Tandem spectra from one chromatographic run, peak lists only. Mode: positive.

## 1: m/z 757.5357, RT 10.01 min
(754.4468;943) (753.1664;805) (697.4720;929) (559.3352;666) (513.5036;818) (489.4602;735) (484.3790;777) (440.7682;999) (427.2847;721) (427.0585;680) (401.1453;680) (379.1564;694) (347.2536;707) (316.2878;749) (304.1917;666) (249.1191;832) (226.9496;943) (205.0502;790) (184.0734;721) (158.9681;818) (155.1792;721) (124.0474;763)

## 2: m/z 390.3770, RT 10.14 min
(388.8170;702) (388.2560;671) (370.3494;811) (357.0615;702) (349.1703;999) (344.3412;671) (336.1765;780) (335.2150;718) (334.1325;671) (333.2672;671) (329.2789;718) (319.1625;702) (305.1367;967) (303.2303;734) (205.1160;780) (193.0838;780) (185.8870;749) (178.9830;796) (131.0668;749) (125.0247;671) (89.9435;671) (48.8985;671)

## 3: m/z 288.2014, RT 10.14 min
(279.8056;105) (259.9496;93) (231.0210;99) (216.0964;105) (188.0710;213) (187.0567;99) (186.0560;217) (184.0761;93) (176.0647;190) (175.0965;97) (175.0636;999) (163.0594;103) (161.1336;101) (160.2002;89) (157.0693;89) (147.0646;178) (146.0670;237) (145.8434;99) (130.0593;95) (109.0991;103) (67.0808;97) (50.9558;99)

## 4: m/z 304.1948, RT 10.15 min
(304.1936;149) (286.1601;177) (270.1852;136) (264.3287;168) (249.1853;146) (246.1534;174) (236.9544;161) (230.1213;270) (202.0827;338) (189.8040;161) (189.0757;136) (188.0711;313) (187.8377;118) (186.0586;115) (176.0676;146) (175.0629;999) (161.1084;133) (147.0670;245) (146.0561;223) (128.9902;133) (123.0564;143) (57.0705;161)

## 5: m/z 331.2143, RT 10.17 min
(329.2009;430) (318.1538;418) (272.1519;488) (246.8442;453) (240.2781;546) (221.0872;476) (218.1260;441) (215.1206;441) (190.0786;500) (186.0555;465) (175.0642;999) (173.0957;511) (159.0688;395) (155.0630;430) (152.0763;453) (151.1132;360) (146.0648;825) (144.0417;418) (132.0709;546) (120.0940;476) (109.1068;534) (94.0843;476)

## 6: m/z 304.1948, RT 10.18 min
(302.1649;170) (286.1751;214) (270.1833;161) (250.7431;129) (219.2680;126) (212.2346;161) (202.0831;132) (188.0699;173) (187.2274;195) (178.0463;129) (177.0748;129) (176.0693;403) (175.0618;999) (174.0554;224) (162.0547;135) (160.1198;151) (146.0600;195) (142.1442;126) (117.0729;189) (113.0593;142) (91.0474;129) (86.9359;145)

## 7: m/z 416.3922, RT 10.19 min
(413.3090;753) (401.2974;704) (362.1791;786) (361.2377;999) (361.1269;802) (359.2583;720) (347.2018;720) (346.1716;982) (345.2354;868) (331.2065;704) (329.2001;720) (317.1636;770) (275.1112;786) (265.0020;704) (262.2585;802) (188.1514;770) (155.0652;720) (153.0520;786) (135.1145;901) (127.1141;688) (121.1014;835) (119.0058;786)

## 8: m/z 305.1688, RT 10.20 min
(303.1339;173) (286.1856;159) (284.0595;144) (270.1785;155) (230.1096;159) (206.2147;166) (203.0905;130) (202.0880;390) (200.1016;159) (193.0975;148) (188.0693;281) (182.0429;130) (178.0471;166) (177.0719;155) (176.0685;159) (175.0618;999) (174.0498;289) (168.0605;130) (156.1925;137) (146.0567;364) (86.8968;188) (49.9422;126)

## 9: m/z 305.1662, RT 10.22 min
(305.1684;354) (303.1773;197) (264.2346;202) (259.1285;215) (244.1059;197) (230.1124;179) (214.0914;184) (202.0866;426) (193.0891;175) (189.0785;202) (188.0731;394) (177.0824;197) (176.0660;354) (175.0633;999) (172.0730;175) (171.0069;193) (159.1107;175) (158.0610;193) (157.0468;215) (148.0823;211) (147.0731;287) (132.0368;211)

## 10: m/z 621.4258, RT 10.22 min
(619.4883;474) (619.4026;999) (600.9088;433) (568.3902;433) (543.6177;408) (516.3444;449) (423.0005;416) (321.1235;424) (318.1532;408) (303.2204;449) (302.2785;449) (291.1643;449) (282.3212;449) (259.2094;416) (254.2911;433) (247.1252;416) (226.9521;891) (186.1297;441) (155.9413;466) (123.1137;500) (123.0464;474) (69.0032;408)

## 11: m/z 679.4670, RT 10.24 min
(679.4641;647) (677.3704;242) (661.4406;270) (650.4271;225) (618.4738;266) (617.4709;299) (603.4770;217) (581.4974;221) (551.3308;291) (539.3121;229) (419.3444;229) (403.3163;274) (295.1919;242) (289.1952;328) (288.1968;999) (287.1737;295) (286.1779;397) (272.1740;221) (253.2731;237) (243.0278;242) (239.2080;229) (158.9660;217)

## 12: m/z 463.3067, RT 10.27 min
(463.3034;999) (461.7864;119) (461.3607;287) (461.3185;231) (461.2747;124) (461.2286;175) (460.3192;150) (444.3896;127) (402.2527;185) (399.3372;132) (363.2740;119) (347.1741;122) (334.9436;122) (333.2883;124) (308.1997;137) (295.1168;142) (263.1604;165) (205.0073;119) (195.0958;127) (165.0909;132) (130.1544;119) (113.8837;124)

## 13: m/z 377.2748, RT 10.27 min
(375.2448;999) (375.1910;272) (361.1642;292) (333.3646;246) (333.2084;298) (318.2168;376) (317.1951;272) (287.1131;240) (277.1722;279) (249.1094;246) (243.1116;357) (198.0206;311) (193.0889;260) (165.0883;357) (158.9654;246) (158.9253;272) (151.0712;266) (135.1236;246) (123.0760;357) (106.0623;234) (97.0686;337) (72.8954;253)

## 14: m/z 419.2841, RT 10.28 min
(417.3035;963) (417.2514;999) (401.1618;820) (387.2069;820) (373.3123;892) (371.2463;785) (351.2039;785) (329.1346;785) (321.1212;820) (317.2490;874) (293.1650;803) (264.1622;785) (257.1846;910) (249.1759;910) (237.1445;803) (223.0950;910) (182.1666;767) (169.0529;856) (149.0941;856) (142.0540;803) (135.1146;820) (107.0940;945)

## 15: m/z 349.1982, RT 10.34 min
(347.3464;358) (347.2609;268) (347.2113;999) (302.1817;336) (291.2391;276) (291.1589;328) (278.1334;380) (275.1376;320) (273.1505;306) (232.1202;268) (227.1410;328) (218.1727;320) (211.0991;306) (193.0774;298) (177.0931;276) (173.1268;320) (163.1101;395) (163.0746;268) (151.0836;410) (127.0400;373) (123.0453;350) (121.1014;313)

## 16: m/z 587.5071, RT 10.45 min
(585.5223;536) (585.4758;999) (585.4064;558) (585.3930;573) (585.3451;536) (585.3068;580) (583.9040;426) (569.4885;404) (567.4522;382) (451.0911;382) (385.1801;426) (375.2361;375) (365.1363;507) (335.1833;367) (333.1273;411) (295.1826;411) (265.1062;389) (235.1292;566) (193.0878;492) (165.0914;367) (163.1524;419) (133.0843;375)

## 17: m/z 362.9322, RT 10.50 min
(361.2705;656) (361.2249;999) (361.1946;416) (361.1597;159) (354.0291;173) (307.1215;137) (305.2018;162) (303.2264;145) (291.1883;140) (264.1378;131) (259.1351;131) (249.1412;151) (226.9433;251) (205.0789;131) (193.0799;151) (191.0713;204) (167.0301;134) (158.9630;611) (156.1552;140) (123.0419;167) (119.9064;170) (64.0720;131)

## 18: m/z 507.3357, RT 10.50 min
(507.3294;920) (505.3331;999) (505.2650;147) (504.4138;188) (447.2184;101) (437.9859;107) (426.8573;112) (417.3302;88) (415.3974;87) (407.3253;87) (381.0153;92) (371.1656;144) (335.2210;103) (335.1409;105) (317.1744;88) (301.2138;90) (277.1779;90) (263.1239;96) (226.9491;98) (219.0585;94) (173.1373;101) (127.0378;92)

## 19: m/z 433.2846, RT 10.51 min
(433.2862;605) (431.4078;339) (431.3496;388) (431.3105;999) (431.2519;478) (431.2228;599) (387.2134;333) (375.1909;509) (373.2294;612) (363.1940;442) (345.1578;315) (323.2000;309) (226.9489;442) (223.1186;333) (221.1224;357) (219.1704;339) (165.0938;484) (158.9643;781) (140.0494;375) (133.0947;363) (109.1011;315) (90.9744;339)

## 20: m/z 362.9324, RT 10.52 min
(361.2705;779) (361.2266;878) (361.1595;270) (360.2389;149) (354.0667;158) (305.1342;168) (303.1691;161) (301.1690;152) (294.1335;161) (292.1605;171) (275.1543;149) (259.1704;158) (259.1255;177) (255.1554;168) (251.2064;164) (251.1717;155) (251.0847;171) (194.1195;161) (175.0755;183) (158.9658;999) (127.0311;164) (90.9866;152)

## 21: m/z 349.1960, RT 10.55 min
(347.2232;946) (347.1748;750) (331.2897;821) (329.1703;838) (301.1757;803) (293.1715;785) (292.1671;642) (291.2323;999) (291.1711;785) (290.1803;803) (289.1366;732) (251.1336;642) (233.1219;642) (230.1051;714) (207.1360;785) (181.0828;696) (165.0885;678) (139.0760;642) (123.0806;714) (121.0667;838) (97.0688;767) (89.0341;838)

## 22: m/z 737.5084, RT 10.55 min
(737.4995;999) (735.4951;621) (669.3802;370) (667.4095;480) (666.8183;401) (605.5526;378) (599.4728;378) (481.3091;370) (473.4384;385) (469.1393;409) (433.2875;378) (420.3604;409) (385.2731;425) (382.1115;393) (369.1933;385) (365.1584;385) (347.1791;488) (319.2831;511) (261.1444;370) (226.9502;543) (185.0809;433) (184.0749;606)

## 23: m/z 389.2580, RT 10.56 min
(389.2526;999) (387.2261;116) (371.1819;90) (341.1843;53) (335.1782;51) (334.1624;57) (332.1462;60) (331.2835;55) (331.1667;52) (319.1801;53) (310.2870;61) (286.1473;50) (275.1649;61) (261.1099;70) (203.0750;65) (191.0679;55) (189.8758;59) (184.9741;56) (175.0706;58) (149.0267;50) (138.0269;56) (123.0545;69)

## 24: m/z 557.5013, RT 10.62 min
(555.4710;999) (555.4269;350) (555.4194;425) (555.3586;637) (554.8736;743) (554.4370;562) (554.3738;369) (538.3547;312) (511.2875;319) (490.2711;375) (459.2686;337) (363.1571;337) (327.1731;306) (293.1273;325) (263.1199;331) (231.1359;331) (226.9510;699) (216.9691;350) (193.0450;312) (151.0788;350) (125.1316;312) (102.0791;319)

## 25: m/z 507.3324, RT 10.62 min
(507.3292;392) (505.3383;999) (505.2690;162) (504.3581;97) (504.3143;95) (445.3618;101) (407.2362;93) (391.1830;91) (361.1838;103) (293.1376;105) (277.1784;101) (261.1992;113) (251.1306;95) (249.1398;109) (248.2342;101) (241.8011;93) (239.0823;115) (235.1198;91) (165.0861;91) (133.0267;93) (130.1614;91) (123.0829;101)

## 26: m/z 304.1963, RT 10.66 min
(287.1129;159) (259.1345;111) (249.0967;111) (244.1304;134) (230.1198;115) (229.8452;140) (220.9854;121) (204.0679;162) (202.0845;204) (201.0794;156) (196.0788;115) (191.0597;239) (189.0722;242) (188.0698;143) (176.0661;293) (175.0645;999) (169.1171;115) (147.0680;121) (133.0494;150) (122.1064;140) (104.0509;146) (73.9253;118)

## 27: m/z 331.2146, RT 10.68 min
(329.2030;551) (314.2285;586) (312.2031;861) (267.1706;723) (261.0736;586) (260.1740;448) (254.0753;327) (240.2683;723) (239.2237;586) (230.1185;654) (229.1129;913) (227.1739;775) (189.0786;827) (188.0722;999) (179.1303;809) (175.0598;654) (174.0550;689) (165.1243;757) (146.0645;327) (135.0821;861) (123.1225;672) (103.0769;396)

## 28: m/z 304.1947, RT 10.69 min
(304.1938;160) (302.2083;148) (289.1437;129) (271.1935;163) (260.2510;114) (203.0828;201) (202.0866;251) (200.0729;152) (193.0670;182) (189.0752;133) (188.1104;148) (188.0687;152) (177.0771;106) (176.0642;186) (175.0643;999) (149.0915;140) (147.0716;148) (147.0451;137) (146.0573;137) (104.0470;148) (94.0744;156) (89.0397;122)

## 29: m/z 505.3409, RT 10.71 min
(505.3334;999) (503.4050;252) (503.3045;265) (502.4618;150) (489.2850;88) (485.4032;88) (485.3440;99) (475.2770;111) (464.5603;92) (443.3488;108) (437.2328;111) (417.0704;111) (319.1947;88) (263.1639;139) (261.1384;113) (251.0930;94) (235.1298;86) (223.1159;99) (195.0941;90) (170.9603;90) (138.0688;111) (123.0380;169)

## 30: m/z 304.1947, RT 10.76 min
(304.1946;195) (302.1714;211) (241.1794;170) (228.0959;149) (227.9727;153) (204.1508;191) (200.0482;178) (192.0535;174) (189.0700;187) (188.0735;522) (187.8649;187) (187.0638;191) (177.0614;153) (176.0651;174) (175.0626;999) (174.0558;187) (173.0509;174) (163.0390;207) (133.0519;253) (132.0437;216) (105.8556;162) (75.0747;162)

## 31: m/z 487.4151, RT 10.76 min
(487.4132;999) (485.3924;350) (485.3555;212) (485.3072;234) (484.2961;187) (458.7867;175) (431.3542;281) (429.3299;228) (429.2991;284) (427.3549;187) (402.3503;175) (361.2821;165) (308.8819;162) (291.1509;178) (277.1883;169) (277.1320;172) (225.1925;159) (217.0834;165) (165.0937;165) (162.0646;159) (139.1089;181) (137.0555;165)

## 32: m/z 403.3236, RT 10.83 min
(401.3098;999) (401.2963;740) (401.2495;900) (387.2015;691) (361.2858;567) (347.1748;814) (345.2369;592) (344.1896;567) (333.1762;703) (331.2056;962) (313.1852;975) (302.1194;617) (301.1399;654) (299.1069;605) (289.1303;654) (264.1700;592) (257.0982;592) (238.1568;740) (234.1198;629) (150.0628;641) (145.0177;567) (143.1566;555)

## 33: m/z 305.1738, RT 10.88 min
(303.1376;207) (262.1750;161) (248.1998;180) (216.1053;189) (202.0979;189) (193.0119;161) (191.0565;193) (189.0732;189) (188.0696;262) (178.0533;235) (177.1489;207) (176.0732;272) (175.0623;999) (174.9176;170) (170.8302;235) (162.0749;198) (147.0697;336) (146.0654;212) (132.0461;193) (124.0874;184) (119.0428;309) (97.9100;216)

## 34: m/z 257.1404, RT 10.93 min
(242.1600;118) (228.1017;106) (217.0979;101) (210.2151;98) (200.0705;108) (194.8603;121) (193.1554;101) (186.0523;101) (185.9356;113) (176.0681;207) (175.0630;999) (174.0550;123) (159.9004;160) (147.0643;103) (146.0605;229) (133.0518;103) (117.0640;128) (113.8817;106) (108.0599;108) (107.0733;108) (61.9627;128) (46.9995;108)

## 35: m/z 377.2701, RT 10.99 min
(375.2501;630) (375.2267;999) (375.1651;297) (370.9007;205) (317.1749;241) (317.1316;205) (307.1178;205) (291.1846;205) (265.1380;220) (265.1121;251) (261.1398;230) (251.0862;230) (221.1163;220) (193.0670;210) (175.0358;379) (169.0501;210) (165.0885;261) (164.0544;220) (161.0956;200) (123.0430;200) (101.0341;230) (97.0648;266)

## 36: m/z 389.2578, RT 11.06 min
(389.2526;999) (387.2286;230) (342.1947;84) (341.1942;87) (325.2029;82) (325.1707;74) (317.0996;99) (315.1816;87) (313.1603;74) (251.1020;87) (239.1190;76) (214.0152;82) (209.0815;81) (207.1044;77) (203.0999;77) (191.0892;81) (188.9821;74) (164.9172;84) (162.0468;74) (134.1123;109) (127.0848;86) (82.0552;77)

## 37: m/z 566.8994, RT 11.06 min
(565.3618;149) (565.2737;102) (564.4299;78) (564.3718;98) (563.3814;166) (546.3634;57) (541.2766;59) (505.3773;67) (496.3000;53) (476.5439;58) (430.9457;76) (430.1776;53) (389.2526;54) (362.9603;89) (362.9270;154) (343.1305;84) (322.1379;56) (294.9403;75) (277.1052;55) (260.1739;63) (226.9513;999) (171.1813;59)

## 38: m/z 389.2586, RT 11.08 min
(387.2352;999) (387.1799;889) (335.2194;780) (331.2372;796) (327.1851;905) (306.1348;827) (304.2017;765) (273.9204;749) (271.1507;671) (261.1553;780) (255.8261;718) (251.1264;718) (215.1287;718) (203.9088;812) (185.1547;843) (178.9996;734) (170.0944;874) (162.9880;702) (151.1495;655) (149.0215;827) (136.0715;749) (122.0976;686)

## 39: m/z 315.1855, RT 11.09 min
(271.1507;230) (268.1733;181) (255.1072;198) (249.1094;258) (233.0548;187) (222.1294;198) (214.1228;170) (206.1516;285) (202.0119;307) (189.0805;258) (188.0775;181) (186.0577;137) (176.0638;241) (175.0652;999) (156.0754;209) (147.0667;225) (114.0006;33)

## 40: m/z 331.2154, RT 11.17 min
(287.1335;356) (285.1808;347) (273.1602;382) (256.2020;365) (240.2753;417) (239.1866;504) (236.1368;347) (229.1037;356) (215.1200;330) (215.0821;452) (213.1570;374) (205.1071;347) (199.0977;374) (179.1062;400) (176.0668;330) (175.0585;999) (119.1056;408) (119.0469;469) (112.0898;382) (109.1010;487) (107.0877;391) (103.0627;365)

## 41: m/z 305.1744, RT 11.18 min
(292.9157;160) (289.1402;167) (284.6902;189) (231.1205;222) (229.1278;160) (217.0949;156) (213.2442;167) (210.1198;149) (202.0849;156) (191.0534;138) (189.0758;156) (188.0747;145) (176.0721;149) (175.0621;999) (146.0652;294) (146.0235;160) (139.8868;153) (127.0758;160) (111.0408;156) (107.0403;167) (79.9825;182) (50.9927;196)

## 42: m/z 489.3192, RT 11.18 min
(487.3796;850) (487.3422;999) (487.3084;578) (487.2430;469) (486.3931;584) (429.2651;340) (425.2546;333) (401.3011;442) (395.3503;360) (375.2753;394) (332.2501;326) (317.2910;387) (305.2162;503) (277.1988;387) (249.1849;347) (224.0975;333) (213.0234;408) (209.0723;333) (194.8658;394) (135.0704;353) (123.0421;564) (121.1035;319)

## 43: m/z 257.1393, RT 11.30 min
(210.9165;155) (200.1163;230) (190.0860;168) (189.0782;203) (188.9982;155) (188.0704;380) (188.0391;274) (186.0594;358) (176.0713;190) (175.0631;999) (174.0468;248) (151.1861;234) (147.0658;164) (146.0607;212) (123.0781;190) (119.0902;186) (119.0663;190) (111.0386;221) (107.0525;239) (103.9546;195) (95.8664;150) (70.9945;217)

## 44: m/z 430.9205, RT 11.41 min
(429.3327;193) (429.2916;336) (387.2408;124) (387.0371;134) (319.1944;126) (299.0725;129) (294.9497;137) (277.1518;156) (263.1360;140) (243.1275;153) (227.9576;134) (226.9525;905) (205.9319;126) (203.1538;142) (189.0917;140) (183.7845;148) (175.8399;158) (159.0359;126) (158.9643;999) (123.0387;137) (112.1321;134) (108.8476;148)

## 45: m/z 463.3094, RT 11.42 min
(461.3569;539) (461.3269;776) (461.2741;999) (461.1685;525) (445.3680;374) (443.2833;381) (374.2278;367) (329.2390;367) (303.1408;367) (277.1849;402) (274.2339;410) (263.1263;374) (235.1685;352) (234.0467;352) (207.1017;395) (205.1216;352) (197.9537;359) (175.0385;424) (169.0484;532) (141.1279;352) (112.1215;395) (94.0725;460)

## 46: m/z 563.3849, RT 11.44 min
(563.3777;999) (561.8641;88) (561.4577;178) (561.3475;247) (459.4568;86) (373.3356;86) (354.2131;86) (353.0865;90) (339.0659;83) (337.1519;116) (307.1533;98) (295.1758;81) (291.2328;83) (284.7313;85) (277.1787;133) (243.1278;95) (227.9755;86) (226.9523;499) (205.1532;90) (180.0748;83) (158.9669;126) (70.9160;105)

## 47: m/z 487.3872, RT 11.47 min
(485.4034;999) (484.4453;666) (460.4168;589) (456.2455;615) (431.3016;705) (430.2772;551) (429.2627;615) (427.3808;551) (418.3311;679) (361.1385;653) (344.8437;563) (288.1972;551) (277.1354;576) (249.1790;692) (207.0331;884) (205.1588;551) (196.0710;628) (177.0032;576) (153.0545;563) (136.1112;551) (110.0700;589) (64.0529;692)

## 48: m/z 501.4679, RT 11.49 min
(499.3753;409) (499.3688;277) (499.3041;252) (499.2747;310) (460.2458;202) (439.1487;227) (421.2566;235) (415.2267;219) (347.2130;223) (277.1441;206) (275.1292;223) (233.1513;268) (227.9606;297) (226.9516;665) (193.0818;524) (164.2152;268) (161.0148;219) (158.9641;999) (139.0878;219) (133.0841;235) (91.9840;202) (88.9177;219)

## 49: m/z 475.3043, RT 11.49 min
(473.3975;999) (473.3577;342) (473.3015;449) (473.2508;604) (472.3609;369) (419.2820;382) (416.3638;329) (395.1015;503) (387.3661;349) (361.9444;342) (339.3110;322) (327.1478;335) (320.0697;335) (274.1778;342) (271.1314;362) (253.1057;402) (237.1045;396) (229.1220;416) (173.0902;389) (133.0083;362) (132.9877;315) (121.0664;369)

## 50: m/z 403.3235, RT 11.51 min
(401.3069;735) (387.2471;680) (386.1966;763) (348.2752;722) (332.2331;639) (325.0712;680) (301.9368;624) (281.1494;722) (269.0746;957) (263.1656;680) (261.1526;750) (255.1586;708) (254.2823;722) (251.1280;722) (233.1286;791) (231.1303;694) (229.0954;611) (190.0705;652) (181.0806;819) (153.9301;611) (146.9104;624) (129.9915;999)

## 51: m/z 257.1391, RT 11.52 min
(243.1218;173) (240.1703;122) (240.1333;136) (238.2864;162) (227.8410;181) (215.0886;147) (200.0684;129) (188.0719;232) (186.0502;155) (176.0697;144) (175.0648;999) (173.1089;88) (165.0532;140) (163.0800;133) (147.9519;195) (146.0598;181) (145.0995;147) (119.0908;192) (118.0656;151) (113.0658;299) (91.0551;166) (89.8833;181)

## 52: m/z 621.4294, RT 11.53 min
(619.4701;464) (619.4066;999) (618.5449;478) (618.4699;557) (618.4284;521) (553.4445;378) (542.3571;336) (515.4275;336) (486.2739;386) (362.2942;336) (351.2525;342) (326.1733;357) (282.3170;571) (279.1537;336) (268.3013;350) (263.1644;350) (254.1868;393) (240.8923;342) (240.2656;371) (226.9595;457) (194.0946;336) (60.8959;336)

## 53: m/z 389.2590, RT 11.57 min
(387.2371;999) (387.2301;777) (386.2595;398) (370.2149;398) (341.1977;426) (331.1338;398) (327.9724;463) (319.1372;389) (303.2411;435) (303.1649;379) (252.0142;426) (247.2096;389) (239.8489;435) (227.0269;518) (207.0586;435) (199.0893;481) (184.9843;389) (168.0733;379) (153.0789;463) (139.0759;426) (123.0859;398) (114.9973;435)

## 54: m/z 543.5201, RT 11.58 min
(541.4852;945) (541.4332;999) (541.3795;955) (541.3414;626) (540.5453;527) (527.4447;758) (526.3142;527) (485.3650;868) (455.3388;538) (446.3808;659) (417.3460;637) (384.9878;802) (335.0386;571) (329.1666;560) (305.2441;527) (291.2321;560) (277.1781;538) (226.9535;615) (193.1250;758) (190.1550;582) (178.9651;549) (163.0923;681)

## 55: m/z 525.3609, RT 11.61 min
(525.3575;622) (523.5970;567) (523.4279;194) (523.3539;257) (523.3085;451) (522.5954;999) (491.8249;218) (478.5289;233) (463.2665;190) (460.3965;190) (455.2778;190) (399.2993;179) (325.0570;194) (283.1454;222) (254.2840;190) (253.1254;179) (237.1205;194) (226.9492;268) (165.0865;175) (114.0457;194) (108.0562;214) (66.0240;190)

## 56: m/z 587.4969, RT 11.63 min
(585.4888;999) (585.4500;925) (585.3668;375) (570.4810;433) (554.3768;375) (553.3370;360) (546.4717;389) (501.4577;448) (433.3647;360) (375.3341;367) (359.2653;463) (317.1844;433) (313.0694;426) (263.1260;360) (263.0856;397) (256.9997;389) (222.0974;382) (198.1249;404) (183.0651;353) (181.0805;353) (165.0837;375) (107.9630;367)

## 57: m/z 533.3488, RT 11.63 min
(531.4699;727) (531.4224;942) (531.3541;829) (530.4396;817) (518.5185;681) (495.2799;658) (471.4320;556) (471.3011;795) (458.3058;624) (433.2386;556) (409.2709;567) (401.2664;658) (345.2433;806) (319.1954;567) (293.1754;613) (270.9745;693) (237.1508;727) (226.9534;999) (207.1002;613) (185.1120;647) (158.9651;795) (124.0809;579)

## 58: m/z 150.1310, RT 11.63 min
(135.1061;999) (134.0998;699) (133.9605;255) (133.0741;308) (120.0875;278) (119.0624;428) (116.0608;376) (108.0809;293) (107.0673;278) (105.0444;421) (64.0131;255) (52.0327;330)

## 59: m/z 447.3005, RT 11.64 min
(445.3586;581) (445.3275;999) (445.2908;862) (445.2579;869) (445.2449;486) (391.3204;369) (389.1816;561) (388.3144;383) (373.2348;335) (359.2521;369) (333.2790;349) (319.2617;328) (313.1412;568) (263.1648;397) (207.1346;328) (192.2355;328) (175.9560;363) (162.0746;438) (158.9643;472) (122.0955;342) (106.9168;369) (90.9789;335)

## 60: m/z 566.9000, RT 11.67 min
(565.3791;74) (565.3394;163) (564.3813;139) (563.3730;148) (554.1559;72) (510.5909;87) (452.4231;74) (423.1154;87) (393.2563;77) (306.9646;71) (294.0652;74) (282.3105;112) (263.1720;78) (247.1191;90) (239.1131;77) (235.1442;78) (226.9522;999) (219.0585;78) (159.9683;74) (158.9649;378) (127.1186;86) (75.8804;77)

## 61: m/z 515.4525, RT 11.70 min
(513.8060;519) (513.4327;999) (513.3621;711) (513.3168;673) (506.8775;490) (476.2879;644) (471.3815;490) (459.3226;509) (457.3073;653) (429.2874;711) (421.0789;682) (417.3690;528) (405.3379;519) (393.7812;576) (371.1846;471) (305.1713;480) (287.1438;509) (277.1338;480) (197.0698;509) (173.1268;480) (158.9614;817) (106.9519;480)

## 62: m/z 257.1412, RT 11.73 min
(217.7668;168) (189.0777;168) (188.9820;120) (188.0680;137) (186.0562;147) (180.1705;147) (176.0508;157) (175.0620;999) (173.7976;154) (163.1074;137) (149.0986;175) (147.0704;363) (146.0593;267) (133.0494;140) (132.0824;133) (129.0577;178) (128.0491;144) (127.9252;144) (123.1268;154) (113.1183;133) (55.0527;154) (53.9580;137)

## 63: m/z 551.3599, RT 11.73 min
(551.3545;999) (549.4622;126) (549.4136;215) (549.3646;291) (549.2422;126) (548.8647;136) (486.2467;133) (477.3132;126) (464.5269;291) (417.3704;153) (404.3245;158) (345.2388;178) (319.1818;163) (293.1599;128) (283.3152;143) (279.1498;160) (254.2866;136) (226.2514;143) (158.9605;128) (155.1073;138) (122.0384;145) (96.0264;150)

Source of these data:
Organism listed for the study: Bacteria
Acquired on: maXis
This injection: medium: ISP2; health: cystic fibrosis; method: maXis LC-MS/MS; material: bacterial culture
Dataset: CF sputum bacterial isolates
Repository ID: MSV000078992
